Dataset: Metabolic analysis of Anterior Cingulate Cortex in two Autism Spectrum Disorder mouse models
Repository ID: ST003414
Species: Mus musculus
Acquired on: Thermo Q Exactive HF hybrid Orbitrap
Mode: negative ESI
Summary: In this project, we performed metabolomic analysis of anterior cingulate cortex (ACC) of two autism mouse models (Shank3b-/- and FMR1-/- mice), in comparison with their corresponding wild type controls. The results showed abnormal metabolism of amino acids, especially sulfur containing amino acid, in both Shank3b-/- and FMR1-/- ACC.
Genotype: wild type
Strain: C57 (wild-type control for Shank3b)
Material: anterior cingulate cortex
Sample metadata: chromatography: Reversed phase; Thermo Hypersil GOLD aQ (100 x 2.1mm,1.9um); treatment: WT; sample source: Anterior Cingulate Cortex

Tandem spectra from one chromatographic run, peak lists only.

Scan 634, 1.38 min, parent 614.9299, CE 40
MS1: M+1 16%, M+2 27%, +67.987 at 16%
59.014 | 91.2
76.930 | 7.1
141.017 | 100.0
223.021 | 18.5
302.299 | 13.4
320.999 | 10.6
584.521 | 9.4

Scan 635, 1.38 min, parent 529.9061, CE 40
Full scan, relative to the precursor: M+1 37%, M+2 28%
59.014 | 100.0
96.050 | 9.5
235.974 | 95.0
348.326 | 11.0

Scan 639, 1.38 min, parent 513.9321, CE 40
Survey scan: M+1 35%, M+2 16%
59.014 | 100.0
117.859 | 4.2
141.017 | 36.6
180.023 | 5.0
191.985 | 11.6
235.974 | 67.8
302.298 | 8.6
317.975 | 16.3
319.083 | 4.4

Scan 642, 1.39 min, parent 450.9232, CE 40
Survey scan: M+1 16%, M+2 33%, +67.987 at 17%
59.014 | 100.0
59.071 | 6.0
65.071 | 7.4
97.065 | 8.6
156.991 | 54.7
271.002 | 8.9
302.307 | 19.9
409.977 | 7.3

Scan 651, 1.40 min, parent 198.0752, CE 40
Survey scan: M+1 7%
59.014 | 3.3
88.041 | 4.0
116.072 | 100.0

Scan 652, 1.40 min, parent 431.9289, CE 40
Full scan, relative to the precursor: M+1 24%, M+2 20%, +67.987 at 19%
59.014 | 100.0
191.984 | 11.1
197.911 | 5.0
235.974 | 81.1

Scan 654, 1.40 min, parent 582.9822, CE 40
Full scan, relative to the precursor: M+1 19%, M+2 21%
59.014 | 88.1
99.102 | 20.8
141.017 | 100.0
223.021 | 36.1
302.286 | 74.5
306.234 | 21.5
393.135 | 23.2
461.963 | 22.1

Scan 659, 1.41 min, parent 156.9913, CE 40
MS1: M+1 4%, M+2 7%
59.014 | 100.0

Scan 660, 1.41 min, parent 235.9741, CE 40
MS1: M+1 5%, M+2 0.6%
59.014 | 100.0
191.985 | 7.8
208.951 | 3.1
235.974 | 4.6

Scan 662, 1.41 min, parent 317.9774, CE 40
59.014 | 100.0
141.017 | 6.4
191.984 | 8.2
208.951 | 4.2
235.974 | 60.0

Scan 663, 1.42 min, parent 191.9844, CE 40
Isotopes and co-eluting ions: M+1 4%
59.014 | 100.0
107.927 | 4.3

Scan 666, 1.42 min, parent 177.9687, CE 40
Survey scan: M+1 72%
59.014 | 100.0
78.959 | 3.2
79.958 | 5.7
80.966 | 6.1
90.924 | 4.6
96.970 | 7.4

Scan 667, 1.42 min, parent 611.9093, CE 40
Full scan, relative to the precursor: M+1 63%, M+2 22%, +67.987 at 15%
59.014 | 100.0
93.917 | 18.7
141.017 | 25.4
231.865 | 21.2
235.975 | 61.9
302.301 | 40.5
317.976 | 31.6
354.150 | 20.3
391.982 | 22.0

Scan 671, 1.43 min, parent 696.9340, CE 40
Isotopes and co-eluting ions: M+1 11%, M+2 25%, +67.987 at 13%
59.014 | 94.6
92.970 | 15.0
135.135 | 14.6
141.018 | 100.0
259.978 | 18.1
302.289 | 19.8

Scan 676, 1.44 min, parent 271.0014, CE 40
93.046 | 20.0
95.025 | 24.0
106.041 | 18.8
116.072 | 50.9
131.083 | 34.7
166.991 | 22.7
167.930 | 18.0
181.007 | 19.1
197.973 | 21.8
211.921 | 21.1
224.996 | 26.3
227.012 | 33.2
229.930 | 33.5
271.001 | 100.0

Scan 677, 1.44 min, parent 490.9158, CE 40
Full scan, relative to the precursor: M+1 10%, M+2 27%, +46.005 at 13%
59.014 | 100.0
141.018 | 45.6
156.991 | 40.0
160.096 | 24.0
302.275 | 46.6

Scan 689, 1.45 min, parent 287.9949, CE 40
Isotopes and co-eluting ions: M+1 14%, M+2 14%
59.014 | 100.0
143.838 | 9.0
164.159 | 8.9
205.963 | 8.8

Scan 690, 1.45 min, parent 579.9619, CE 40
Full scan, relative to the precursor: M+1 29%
54.682 | 68.5
59.014 | 100.0
75.257 | 68.2
88.323 | 70.5
90.429 | 69.8
124.507 | 80.3
145.961 | 75.2
211.662 | 75.9

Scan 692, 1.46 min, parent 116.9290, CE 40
99.926 | 34.1
100.926 | 3.8
116.929 | 100.0

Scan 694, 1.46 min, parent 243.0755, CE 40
53.430 | 6.6
61.243 | 8.6
86.845 | 7.2
145.099 | 100.0
153.031 | 13.4
224.548 | 7.6

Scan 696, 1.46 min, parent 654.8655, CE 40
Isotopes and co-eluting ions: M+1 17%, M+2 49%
59.014 | 95.8
141.018 | 40.4
180.060 | 28.2
255.872 | 25.7
302.296 | 100.0
360.935 | 59.8
369.395 | 28.4

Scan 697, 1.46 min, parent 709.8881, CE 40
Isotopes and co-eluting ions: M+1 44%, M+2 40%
59.014 | 52.5
92.862 | 42.1
116.129 | 47.7
183.194 | 45.9
265.159 | 45.5
302.304 | 100.0
587.152 | 52.6

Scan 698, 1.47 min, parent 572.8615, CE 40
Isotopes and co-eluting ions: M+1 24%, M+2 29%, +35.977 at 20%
54.980 | 36.5
59.014 | 100.0
103.914 | 34.7
120.943 | 33.5
141.018 | 69.9

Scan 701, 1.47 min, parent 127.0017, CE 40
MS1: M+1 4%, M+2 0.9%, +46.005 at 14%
57.237 | 8.9
59.014 | 100.0
59.490 | 9.6
62.371 | 8.7
63.840 | 8.3
87.689 | 10.1
97.368 | 8.4

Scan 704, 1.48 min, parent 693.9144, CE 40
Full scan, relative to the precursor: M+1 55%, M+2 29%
59.014 | 100.0
125.113 | 76.6
162.865 | 82.7
589.390 | 98.4

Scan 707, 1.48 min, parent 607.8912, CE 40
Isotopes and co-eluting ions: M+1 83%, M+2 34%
59.014 | 82.2
70.879 | 39.2
86.951 | 38.1
302.298 | 100.0
394.379 | 42.1
468.453 | 40.3

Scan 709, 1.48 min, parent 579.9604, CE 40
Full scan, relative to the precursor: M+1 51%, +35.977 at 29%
59.014 | 93.8
80.057 | 79.6
124.921 | 81.0
539.491 | 100.0

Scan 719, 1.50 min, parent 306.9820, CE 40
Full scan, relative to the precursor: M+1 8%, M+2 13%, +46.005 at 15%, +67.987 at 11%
59.014 | 100.0
72.088 | 61.6
73.911 | 52.2
109.916 | 59.5
127.001 | 75.0
141.017 | 66.9
213.078 | 66.4
249.726 | 55.3
283.744 | 61.2

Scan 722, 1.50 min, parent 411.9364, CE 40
59.014 | 100.0
59.017 | 17.3
129.913 | 18.8
234.976 | 26.4
235.973 | 50.9
302.312 | 19.8

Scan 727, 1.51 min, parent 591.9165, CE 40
56.078 | 39.3
59.014 | 100.0
62.941 | 36.6
71.964 | 36.6
147.855 | 39.2
166.157 | 44.9
208.876 | 36.6
234.975 | 47.9
256.319 | 43.0
497.850 | 41.9
527.117 | 59.7
